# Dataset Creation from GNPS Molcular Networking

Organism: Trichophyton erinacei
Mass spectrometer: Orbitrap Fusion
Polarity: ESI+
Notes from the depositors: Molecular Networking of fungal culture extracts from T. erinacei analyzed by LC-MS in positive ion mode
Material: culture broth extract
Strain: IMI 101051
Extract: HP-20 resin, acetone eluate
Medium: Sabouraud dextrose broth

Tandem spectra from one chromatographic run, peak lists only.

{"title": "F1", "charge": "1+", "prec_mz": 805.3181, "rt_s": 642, "mz": [300.079,429.049,447.177,452.224,571.241,572.312,589.271,590.313,599.250,600.240,617.250,618.235,635.317,730.296], "height": [4,2,6,4,5,4,27,7,26,7,100,26,2,3]}

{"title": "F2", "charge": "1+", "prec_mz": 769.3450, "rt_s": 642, "mz": [300.030,470.340,486.142,553.281,571.260,599.170,600.160,638.328,656.251,657.217,741.327,742.371,751.330,752.279], "height": [12,9,16,8,17,22,9,12,97,42,100,34,72,25]}

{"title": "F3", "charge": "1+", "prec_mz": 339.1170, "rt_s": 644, "mz": [198.153,199.125,215.108,226.090,242.074,243.107,267.119,293.092,295.111,296.088,310.198,311.081,312.025,321.114], "height": [100,5,12,8,8,3,7,4,42,5,4,32,4,3]}

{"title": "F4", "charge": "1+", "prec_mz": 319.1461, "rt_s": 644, "mz": [153.045,164.147,166.073,181.110,194.112,195.121,209.091,222.166,235.143,236.163,263.171,291.195,292.100,301.160], "height": [11,21,16,23,100,10,28,17,50,11,11,52,9,9]}

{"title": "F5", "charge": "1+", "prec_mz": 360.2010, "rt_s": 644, "mz": [128.132,183.117,188.128,189.102,202.191,205.108,229.083,247.085,296.162,297.109,314.172,315.153,342.169,343.060], "height": [20,3,14,2,2,27,5,13,3,3,100,14,32,6]}

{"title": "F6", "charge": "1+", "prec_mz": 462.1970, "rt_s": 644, "mz": [230.159,396.171,397.145,415.208,416.204,417.181,426.273,427.240,433.169,434.206,435.219,443.273,444.185,445.219], "height": [15,31,19,13,18,15,51,24,16,18,18,31,100,47]}

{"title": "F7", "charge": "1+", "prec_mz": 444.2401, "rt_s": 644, "mz": [285.107,331.102,344.179,345.036,384.292,396.161,397.132,408.029,416.183,417.079,425.414,426.218,427.202,428.092], "height": [8,6,14,9,6,42,7,15,11,9,9,100,44,5]}

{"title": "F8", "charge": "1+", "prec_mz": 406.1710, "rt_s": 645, "mz": [257.121,317.181,335.190,336.183,337.150,357.212,359.102,360.122,361.251,377.195,378.139,387.201,388.181,389.122], "height": [5,14,20,100,18,5,5,15,7,13,11,18,25,6]}

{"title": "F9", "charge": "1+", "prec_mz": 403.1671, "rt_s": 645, "mz": [287.042,315.134,315.929,329.084,339.018,355.126,357.109,358.138,359.262,373.201,375.144,376.130,385.094,386.096], "height": [16,29,9,11,10,16,37,54,26,33,53,21,100,32]}

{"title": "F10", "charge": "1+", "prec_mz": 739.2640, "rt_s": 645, "mz": [590.228,608.239,625.246,692.136,694.287,695.390,702.342,703.290,711.135,712.320,720.295,721.193,722.243,729.411], "height": [16,29,20,31,20,15,41,26,31,17,95,100,50,15]}

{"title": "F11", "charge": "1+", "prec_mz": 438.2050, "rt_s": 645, "mz": [225.134,311.943,325.125,339.402,353.223,354.093,363.146,380.248,381.187,382.058,393.159,410.266,411.297,420.351], "height": [3,4,3,3,32,9,2,3,64,4,10,100,18,8]}

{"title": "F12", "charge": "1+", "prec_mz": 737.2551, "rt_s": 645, "mz": [563.377,606.056,622.153,666.270,671.250,673.020,693.225,701.221,702.160,709.201,710.277,719.185,720.209,729.007], "height": [9,11,9,12,19,9,21,25,11,11,24,100,72,11]}
